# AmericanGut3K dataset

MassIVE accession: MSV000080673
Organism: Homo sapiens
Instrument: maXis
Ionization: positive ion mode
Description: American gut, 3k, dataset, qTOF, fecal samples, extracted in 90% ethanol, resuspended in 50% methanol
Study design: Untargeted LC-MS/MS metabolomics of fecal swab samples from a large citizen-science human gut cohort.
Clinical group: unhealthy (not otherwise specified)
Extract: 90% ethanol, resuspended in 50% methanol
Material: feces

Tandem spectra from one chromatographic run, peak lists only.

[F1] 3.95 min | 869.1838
High (over 30%): [89.059 / 133.085 / 177.112 / 371.226 / 415.254]
Mid (10 to 30%): [87.045 / 221.138 / 239.148 / 283.174 / 327.199 / 349.189 / 437.235 / 459.281 / 481.260 / 503.309 / 525.278 / 547.330 / 569.320]

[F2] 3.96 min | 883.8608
High (over 30%): [89.059 / 133.085 / 177.112]
Mid (10 to 30%): [87.040 / 131.068 / 175.093 / 221.132 / 371.230 / 372.228 / 415.260 / 459.286 / 476.307 / 481.268 / 503.309 / 547.334 / 613.336 / 882.179]
Low (up to 10%): [283.177]

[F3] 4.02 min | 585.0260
High (over 30%): [89.059 / 133.085 / 177.110 / 221.139]
Mid (10 to 30%): [80.055 / 102.068 / 117.088 / 124.081 / 155.098 / 166.087 / 188.104 / 239.119 / 243.153 / 254.140 / 485.377]
Low (up to 10%): [437.232 / 558.009 / 578.339]

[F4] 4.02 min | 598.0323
High (over 30%): [89.059 / 133.087 / 177.111 / 199.123 / 221.137 / 243.153]
Mid (10 to 30%): [124.088 / 131.073 / 146.095 / 155.096 / 166.089 / 196.092 / 219.119 / 232.130 / 265.145 / 276.155 / 591.044 / 592.698]

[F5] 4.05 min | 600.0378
High (over 30%): [89.059 / 133.085 / 146.094 / 177.110]
Mid (10 to 30%): [80.054 / 87.041 / 90.063 / 102.067 / 131.066 / 155.099 / 175.099 / 188.102 / 199.127 / 200.080 / 210.119 / 265.164 / 594.006 / 595.345]

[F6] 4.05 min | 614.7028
High (over 30%): [89.060 / 133.085 / 166.090 / 177.112 / 221.138]
Mid (10 to 30%): [87.040 / 102.067 / 117.093 / 146.094 / 155.097 / 186.117 / 188.107 / 210.115 / 254.147 / 265.167 / 309.195 / 607.027 / 608.687]

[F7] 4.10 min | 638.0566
High (over 30%): [89.058 / 133.085 / 177.110 / 221.137]
Mid (10 to 30%): [80.060 / 131.064 / 144.078 / 155.099 / 178.112 / 199.126 / 243.153 / 265.167 / 292.836 / 297.108]
Low (up to 10%): [90.065 / 278.967 / 287.165 / 450.299]

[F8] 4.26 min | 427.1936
High (over 30%): [367.176 / 427.193]
Mid (10 to 30%): [101.099 / 119.084 / 150.027 / 150.856 / 153.812 / 237.162 / 348.180 / 352.217 / 408.276 / 425.183 / 425.222]
Low (up to 10%): [99.986 / 147.120 / 165.127 / 184.006 / 225.932]

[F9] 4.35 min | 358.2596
High (over 30%): [137.129 / 358.260]
Mid (10 to 30%): [95.087 / 119.082 / 155.145 / 183.086 / 209.996 / 356.236]
Low (up to 10%): [123.085 / 124.075 / 139.117 / 156.143 / 157.104 / 195.082 / 211.119 / 246.868 / 300.193 / 356.173]

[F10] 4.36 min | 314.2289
High (over 30%): [314.233]
Mid (10 to 30%): [85.027 / 120.078 / 127.108 / 135.120 / 153.130 / 162.093 / 163.037 / 188.066 / 199.088 / 255.162 / 270.108 / 274.057 / 280.097]
Low (up to 10%): [129.130 / 161.105 / 216.097 / 271.057]

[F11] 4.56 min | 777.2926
High (over 30%): [777.289]
Low (up to 10%): [102.064 / 313.685 / 360.085 / 385.101 / 386.093 / 520.230 / 533.271 / 563.229 / 574.334 / 582.324 / 722.381 / 734.408 / 762.645 / 773.337 / 774.230 / 774.268 / 774.356]

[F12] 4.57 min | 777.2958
High (over 30%): [777.296]
Mid (10 to 30%): [133.088]
Low (up to 10%): [89.057 / 121.032 / 142.935 / 149.021 / 215.032 / 265.171 / 267.100 / 300.189 / 385.094 / 538.673 / 585.250 / 612.215 / 659.737 / 716.841 / 773.335 / 774.387]

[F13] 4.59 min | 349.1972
High (over 30%): [349.199]
Mid (10 to 30%): [295.224 / 331.256]
Low (up to 10%): [95.085 / 110.069 / 122.030 / 139.109 / 141.126 / 151.107 / 167.136 / 183.999 / 195.023 / 222.137 / 247.935 / 272.148 / 273.171 / 301.149 / 328.126]

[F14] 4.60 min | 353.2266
High (over 30%): [353.231]
Low (up to 10%): [84.079 / 133.098 / 144.040 / 168.095 / 181.091 / 181.157 / 233.111 / 253.113 / 263.102 / 263.960 / 290.216 / 293.130 / 305.072 / 312.964 / 337.183 / 351.201 / 351.229]

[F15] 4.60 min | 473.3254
High (over 30%): [473.319]
Mid (10 to 30%): [357.281]
Low (up to 10%): [86.094 / 124.989 / 135.103 / 159.119 / 171.956 / 209.132 / 247.146 / 253.103 / 299.119 / 301.141 / 358.293 / 375.299 / 393.244 / 407.219 / 408.927 / 470.233]

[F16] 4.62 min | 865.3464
High (over 30%): [865.342]
Mid (10 to 30%): [385.085 / 428.212 / 699.322 / 749.513]
Low (up to 10%): [177.115 / 237.072 / 430.120 / 474.132 / 682.783 / 696.283 / 793.973 / 826.773 / 844.369 / 860.988 / 861.407 / 862.294 / 863.289]

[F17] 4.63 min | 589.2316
High (over 30%): [243.112 / 255.114 / 287.099 / 301.117 / 589.230]
Mid (10 to 30%): [89.058 / 177.112 / 228.090 / 229.096 / 241.094 / 263.152 / 288.109 / 289.121 / 507.276 / 529.217 / 555.323 / 571.212 / 587.305]

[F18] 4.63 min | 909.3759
High (over 30%): [909.370]
Low (up to 10%): [89.059 / 109.098 / 276.892 / 357.292 / 387.096 / 396.189 / 410.105 / 480.266 / 481.283 / 517.226 / 551.299 / 561.961 / 651.282 / 679.846 / 731.370 / 811.487 / 905.414]

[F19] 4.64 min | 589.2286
High (over 30%): [589.230]
Mid (10 to 30%): [89.060 / 177.114 / 243.114 / 287.106 / 288.111 / 301.118]
Low (up to 10%): [87.047 / 90.062 / 133.085 / 166.091 / 186.076 / 229.095 / 265.153 / 283.105 / 298.126 / 571.223 / 586.009]

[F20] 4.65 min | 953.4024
High (over 30%): [953.402]
Mid (10 to 30%): [193.045 / 385.091 / 386.087 / 387.097 / 430.114 / 497.658 / 634.190 / 636.986 / 699.880]
Low (up to 10%): [164.923 / 280.159 / 334.220 / 369.704 / 784.180 / 806.610 / 897.357 / 928.438]

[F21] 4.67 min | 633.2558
High (over 30%): [299.139 / 633.256]
Mid (10 to 30%): [133.103 / 161.133 / 177.108 / 180.880 / 279.143 / 283.102 / 300.144 / 301.159 / 302.010 / 357.283 / 631.267]
Low (up to 10%): [89.058 / 133.067 / 144.083 / 146.063 / 326.123]

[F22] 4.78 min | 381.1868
High (over 30%): [381.190]
Low (up to 10%): [105.068 / 109.099 / 133.967 / 161.130 / 165.048 / 171.014 / 179.025 / 237.140 / 247.106 / 255.102 / 257.064 / 265.145 / 267.058 / 321.165 / 322.161 / 338.087 / 379.168]

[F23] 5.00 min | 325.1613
High (over 30%): [323.182 / 325.164]
Mid (10 to 30%): [81.069 / 83.009 / 98.986 / 104.041 / 135.114 / 265.137 / 323.219]
Low (up to 10%): [95.084 / 183.116 / 205.133 / 215.112 / 236.084 / 295.015 / 299.125 / 301.101 / 301.988]

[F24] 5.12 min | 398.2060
High (over 30%): [267.112 / 398.205]
Mid (10 to 30%): [148.064 / 239.118 / 240.125]
Low (up to 10%): [130.088 / 131.047 / 147.057 / 149.066 / 201.093 / 205.134 / 222.093 / 268.119 / 373.142 / 379.330 / 391.153 / 396.170 / 396.211]

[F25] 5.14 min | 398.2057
High (over 30%): [239.117 / 267.110 / 398.208]
Mid (10 to 30%): [86.095 / 131.050 / 148.062 / 159.114 / 187.148 / 268.114 / 285.124 / 315.009 / 356.745 / 373.139]
Low (up to 10%): [83.043 / 105.074 / 137.070 / 216.142 / 240.128]

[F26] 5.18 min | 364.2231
High (over 30%): [149.071 / 205.127 / 233.126 / 364.224]
Mid (10 to 30%): [83.091 / 206.130 / 230.262 / 254.111 / 269.987]
Low (up to 10%): [105.067 / 121.063 / 137.065 / 150.074 / 163.089 / 183.186 / 283.207 / 325.190 / 341.143]

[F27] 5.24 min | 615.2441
High (over 30%): [299.103 / 299.139 / 615.245]
Mid (10 to 30%): [135.115 / 207.089 / 225.094 / 255.118 / 286.130 / 289.157 / 314.194 / 378.257 / 435.238 / 451.172 / 455.199 / 521.415 / 564.317 / 579.232 / 613.301]

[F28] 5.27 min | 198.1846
High (over 30%): [198.187]
Mid (10 to 30%): [97.099 / 141.050 / 158.953 / 163.146 / 181.156]
Low (up to 10%): [85.098 / 86.060 / 95.082 / 107.086 / 109.090 / 157.134 / 181.182]

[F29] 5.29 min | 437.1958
High (over 30%): [437.195]
Mid (10 to 30%): [89.066 / 355.119 / 389.155 / 391.139 / 407.127 / 433.669 / 435.226]
Low (up to 10%): [81.034 / 131.087 / 254.973 / 337.121 / 407.100 / 407.167 / 411.122 / 420.298 / 427.161 / 431.142]

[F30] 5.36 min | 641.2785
High (over 30%): [199.146 / 639.297 / 641.281]
Mid (10 to 30%): [133.085 / 459.244 / 461.195 / 519.257 / 579.270 / 581.270]
Low (up to 10%): [119.084 / 129.071 / 215.179 / 342.189 / 343.130 / 460.236 / 513.177 / 521.240 / 546.850]

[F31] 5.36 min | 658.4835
High (over 30%): [117.090 / 175.131]
Mid (10 to 30%): [99.078 / 118.092 / 233.175 / 291.213 / 349.250 / 357.146 / 523.382 / 616.169 / 617.186 / 656.324 / 656.402]
Low (up to 10%): [115.072 / 133.092 / 213.159 / 655.372 / 658.474]

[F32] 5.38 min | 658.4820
High (over 30%): [117.091 / 175.131 / 233.172 / 616.179]
Mid (10 to 30%): [87.042 / 133.085 / 234.180 / 281.164 / 291.211 / 349.189 / 349.258 / 483.376 / 488.282 / 498.157 / 586.142 / 614.190 / 655.309 / 658.482]

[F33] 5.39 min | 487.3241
High (over 30%): [487.322]
Mid (10 to 30%): [107.084 / 175.151 / 233.192 / 248.179 / 293.212 / 411.237 / 413.254 / 426.140 / 442.192 / 444.151 / 467.167]
Low (up to 10%): [147.083 / 191.087 / 221.118 / 294.226 / 357.147 / 421.140]

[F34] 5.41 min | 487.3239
High (over 30%): [487.325]
Mid (10 to 30%): [119.085 / 175.147 / 229.160 / 233.189 / 247.174 / 413.256 / 426.142 / 442.187 / 444.157]
Low (up to 10%): [96.056 / 151.115 / 183.154 / 215.008 / 221.131 / 333.252 / 353.232 / 359.056]

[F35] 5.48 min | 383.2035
High (over 30%): [383.201]
Mid (10 to 30%): [162.140 / 247.931 / 269.115 / 381.106 / 381.131]
Low (up to 10%): [87.041 / 107.082 / 123.115 / 125.094 / 142.076 / 185.116 / 186.115 / 207.101 / 227.171 / 321.201 / 354.722 / 381.246]

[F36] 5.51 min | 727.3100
High (over 30%): [725.337]
Mid (10 to 30%): [87.042 / 117.070 / 133.084 / 197.131 / 285.180 / 345.236 / 427.213 / 607.266 / 613.026 / 665.308 / 667.292]
Low (up to 10%): [179.109 / 269.173 / 283.141 / 485.240 / 667.339 / 668.295]

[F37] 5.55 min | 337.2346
High (over 30%): [337.231]
Low (up to 10%): [190.093 / 197.005 / 198.024 / 205.125 / 227.183 / 277.213 / 279.214 / 303.147 / 317.247 / 322.201 / 334.344 / 335.221 / 335.250 / 335.297]

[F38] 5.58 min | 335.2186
High (over 30%): [335.219]
Mid (10 to 30%): [333.198]
Low (up to 10%): [95.061 / 95.083 / 121.103 / 129.103 / 135.115 / 139.110 / 143.089 / 153.124 / 171.018 / 179.109 / 262.229 / 264.832 / 274.195 / 277.108 / 278.224 / 327.218]

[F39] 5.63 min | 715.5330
High (over 30%): [117.091 / 175.132 / 233.175 / 371.164 / 715.525]
Mid (10 to 30%): [101.094 / 175.107 / 291.212 / 303.143 / 349.257 / 392.655 / 710.392 / 712.135 / 713.401]
Low (up to 10%): [115.080 / 243.143 / 521.308 / 569.318]

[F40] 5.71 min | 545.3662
High (over 30%): [545.367]
Low (up to 10%): [91.052 / 133.087 / 166.117 / 204.122 / 206.159 / 220.204 / 231.167 / 271.158 / 311.715 / 335.143 / 367.250 / 423.256 / 427.345 / 429.244 / 465.127 / 543.187 / 543.324]

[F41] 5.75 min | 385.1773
High (over 30%): [385.179]
Mid (10 to 30%): [89.059]
Low (up to 10%): [83.051 / 183.119 / 188.021 / 188.972 / 207.169 / 233.184 / 320.296 / 323.195 / 343.200 / 349.273 / 359.227 / 361.244 / 368.277 / 371.231 / 381.222]

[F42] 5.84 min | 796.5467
High (over 30%): [796.551]
Low (up to 10%): [133.081 / 175.146 / 177.109 / 242.201 / 265.164 / 473.343 / 485.314 / 510.182 / 515.277 / 533.240 / 677.473 / 714.443 / 715.524 / 735.360 / 738.905 / 774.059 / 794.492]

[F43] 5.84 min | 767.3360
High (over 30%): [83.077 / 115.073 / 173.130 / 184.118 / 225.160 / 320.188 / 325.216 / 372.166 / 385.169 / 587.280 / 588.283 / 596.119 / 625.313 / 695.929 / 707.342 / 762.518 / 763.394 / 765.325]

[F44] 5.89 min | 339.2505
High (over 30%): [339.253]
Mid (10 to 30%): [327.029]
Low (up to 10%): [117.035 / 119.085 / 135.113 / 153.103 / 175.026 / 187.118 / 201.095 / 211.112 / 249.249 / 263.193 / 273.170 / 275.203 / 289.154 / 325.205 / 335.798 / 337.167]

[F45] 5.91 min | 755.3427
High (over 30%): [753.498 / 755.345]
Mid (10 to 30%): [253.193 / 695.326 / 753.361]
Low (up to 10%): [131.082 / 151.106 / 159.114 / 254.194 / 313.214 / 575.286 / 635.307 / 636.301 / 694.349 / 696.314 / 751.393 / 752.385 / 752.610]

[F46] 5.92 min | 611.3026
High (over 30%): [551.284 / 609.328 / 611.306]
Mid (10 to 30%): [133.104 / 371.211 / 429.264 / 431.239 / 489.286 / 491.261 / 549.303 / 552.287 / 608.386 / 609.277]
Low (up to 10%): [89.058 / 229.198 / 369.237 / 608.307 / 608.349]

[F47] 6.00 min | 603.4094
High (over 30%): [341.305 / 603.408]
Mid (10 to 30%): [155.006 / 170.111 / 173.135 / 229.194 / 342.307 / 469.283 / 527.325 / 529.299 / 583.326]
Low (up to 10%): [133.087 / 151.063 / 285.273 / 287.232 / 309.843 / 349.251 / 409.263]

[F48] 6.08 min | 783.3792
High (over 30%): [781.400 / 783.374]
Mid (10 to 30%): [423.249 / 483.269 / 541.304 / 543.293 / 663.344 / 721.371 / 723.350 / 779.389 / 781.319]
Low (up to 10%): [97.043 / 257.175 / 481.292 / 484.277 / 688.511 / 724.375 / 780.353]

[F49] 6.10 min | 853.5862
High (over 30%): [853.590]
Low (up to 10%): [117.089 / 169.101 / 175.151 / 177.106 / 178.123 / 291.213 / 434.238 / 437.249 / 548.218 / 655.863 / 673.337 / 733.358 / 795.355 / 795.391 / 845.114 / 849.637 / 850.673]

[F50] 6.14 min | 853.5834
High (over 30%): [853.588]
Low (up to 10%): [117.091 / 119.089 / 146.092 / 168.105 / 175.125 / 178.126 / 203.129 / 385.177 / 407.207 / 503.713 / 551.315 / 793.359 / 793.407 / 849.536 / 849.623 / 850.640 / 851.644]

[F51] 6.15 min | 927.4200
High (over 30%): [927.425]
Mid (10 to 30%): [305.227 / 867.403 / 925.448 / 925.561]
Low (up to 10%): [129.071 / 133.083 / 155.087 / 306.224 / 365.247 / 425.266 / 507.267 / 807.365 / 865.425 / 868.393 / 923.574 / 924.463 / 924.587]

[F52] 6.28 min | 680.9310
High (over 30%): [133.085 / 680.932]
Mid (10 to 30%): [89.059 / 121.064 / 177.110 / 221.136 / 291.230 / 672.419 / 672.921 / 678.455 / 678.960]
Low (up to 10%): [85.099 / 87.042 / 199.124 / 243.153 / 247.204 / 451.230 / 669.940]

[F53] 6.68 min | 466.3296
High (over 30%): [294.315 / 466.331]
Mid (10 to 30%): [295.317 / 312.324 / 451.363]
Low (up to 10%): [89.061 / 133.086 / 155.006 / 257.243 / 283.174 / 313.329 / 321.238 / 345.240 / 392.304 / 407.236 / 423.293 / 448.321 / 452.363]

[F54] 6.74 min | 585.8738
High (over 30%): [133.087 / 582.893 / 583.399 / 585.874]
Mid (10 to 30%): [89.061 / 146.095 / 177.112 / 188.103 / 574.389 / 582.328 / 583.333 / 584.355]
Low (up to 10%): [117.091 / 203.180 / 221.137 / 247.204 / 574.869 / 575.384]

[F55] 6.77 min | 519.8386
High (over 30%): [519.838]
Mid (10 to 30%): [89.059 / 133.085 / 177.110 / 210.114 / 508.344]
Low (up to 10%): [80.055 / 166.091 / 175.094 / 188.104 / 199.124 / 232.127 / 417.241 / 417.737 / 508.845 / 509.341 / 517.365 / 517.853]

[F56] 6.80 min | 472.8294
High (over 30%): [89.058 / 133.085 / 144.077 / 166.091 / 177.113 / 188.102 / 210.115 / 232.131 / 373.214 / 464.320 / 464.817]
Mid (10 to 30%): [85.100 / 155.099 / 221.138 / 276.161 / 362.224 / 373.720 / 419.236]

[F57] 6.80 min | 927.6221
High (over 30%): [927.625]
Mid (10 to 30%): [925.477]
Low (up to 10%): [133.084 / 159.123 / 177.110 / 423.330 / 565.357 / 625.378 / 685.390 / 745.410 / 805.438 / 865.455 / 866.474 / 923.491 / 923.676 / 924.500 / 924.660 / 925.396]

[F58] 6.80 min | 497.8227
High (over 30%): [89.059 / 495.293 / 497.823]
Mid (10 to 30%): [133.085 / 166.090 / 177.112 / 232.129 / 375.247 / 395.227 / 435.267 / 496.294]
Low (up to 10%): [188.104 / 221.140 / 279.204 / 395.724 / 486.331 / 486.829 / 487.334]

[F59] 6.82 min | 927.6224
High (over 30%): [925.480 / 927.624]
Low (up to 10%): [89.058 / 133.087 / 177.113 / 185.133 / 625.372 / 685.385 / 686.413 / 745.419 / 805.426 / 806.443 / 865.458 / 866.449 / 923.491 / 923.676 / 924.492 / 924.674]

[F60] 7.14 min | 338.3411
High (over 30%): [338.344]
Mid (10 to 30%): [321.311]
Low (up to 10%): [83.082 / 95.081 / 111.080 / 114.088 / 121.097 / 125.096 / 137.130 / 142.121 / 219.203 / 236.939 / 240.230 / 247.240 / 268.264 / 295.320 / 303.306 / 322.270]

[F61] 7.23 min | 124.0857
High (over 30%): [124.086]
Low (up to 10%): [107.062]

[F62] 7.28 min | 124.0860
High (over 30%): [124.086]
Mid (10 to 30%): [123.093]
Low (up to 10%): [124.039]

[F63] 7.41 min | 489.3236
High (over 30%): [489.322]
Low (up to 10%): [89.057 / 90.062 / 101.947 / 127.154 / 133.085 / 166.089 / 177.110 / 210.122 / 221.143 / 232.132 / 254.143 / 373.212 / 478.333 / 478.832 / 486.843 / 487.316 / 487.354]

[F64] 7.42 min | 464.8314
High (over 30%): [80.054 / 89.060 / 117.089 / 133.087 / 166.089 / 177.110 / 188.103 / 210.116 / 232.127 / 254.140 / 351.199 / 456.320]
Mid (10 to 30%): [85.100 / 99.120 / 144.076 / 175.133 / 199.123 / 265.169]

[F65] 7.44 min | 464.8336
High (over 30%): [89.060 / 133.084 / 157.120 / 166.090 / 175.093 / 177.112 / 178.108 / 188.102 / 210.117 / 211.239 / 232.130 / 254.143 / 276.161 / 307.199 / 337.240 / 351.200 / 351.701 / 464.831]

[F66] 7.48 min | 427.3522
High (over 30%): [85.027 / 176.081 / 186.011 / 249.014 / 291.235 / 301.149 / 322.308 / 338.066 / 425.246 / 425.292 / 425.333]
Mid (10 to 30%): [163.109 / 179.179 / 354.336 / 358.286]

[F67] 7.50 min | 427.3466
High (over 30%): [425.288]
Mid (10 to 30%): [95.085 / 117.092 / 119.083 / 138.094 / 165.096 / 221.200 / 239.090 / 307.273 / 312.286 / 353.242 / 354.326 / 367.278 / 371.238 / 378.335 / 385.717 / 410.303 / 425.185]

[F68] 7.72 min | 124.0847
High (over 30%): [124.086]
Low (up to 10%): [83.059 / 84.043 / 108.062]

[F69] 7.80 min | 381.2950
High (over 30%): [381.294]
Mid (10 to 30%): [109.098]
Low (up to 10%): [95.087 / 98.984 / 99.081 / 122.095 / 124.996 / 129.048 / 133.099 / 184.070 / 321.138 / 362.338 / 363.310]

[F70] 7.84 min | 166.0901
High (over 30%): [124.086]
Low (up to 10%): [84.043 / 107.056 / 125.072 / 125.087 / 148.085]

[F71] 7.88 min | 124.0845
High (over 30%): [124.085]
Low (up to 10%): [83.059 / 84.055]

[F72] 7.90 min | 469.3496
High (over 30%): [469.352]
Low (up to 10%): [138.061 / 175.144 / 184.122 / 239.089 / 283.110 / 289.285 / 311.285 / 324.362 / 341.281 / 345.238 / 406.305 / 426.352 / 429.269 / 466.316 / 466.367 / 467.373 / 467.415]

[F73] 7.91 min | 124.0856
High (over 30%): [124.086]
Low (up to 10%): [83.060]

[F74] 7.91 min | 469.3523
High (over 30%): [469.351]
Mid (10 to 30%): [133.034 / 133.093]
Low (up to 10%): [83.084 / 89.059 / 116.889 / 117.088 / 135.113 / 145.050 / 183.163 / 289.160 / 324.320 / 327.172 / 332.124 / 365.133 / 395.346 / 466.330 / 466.527]
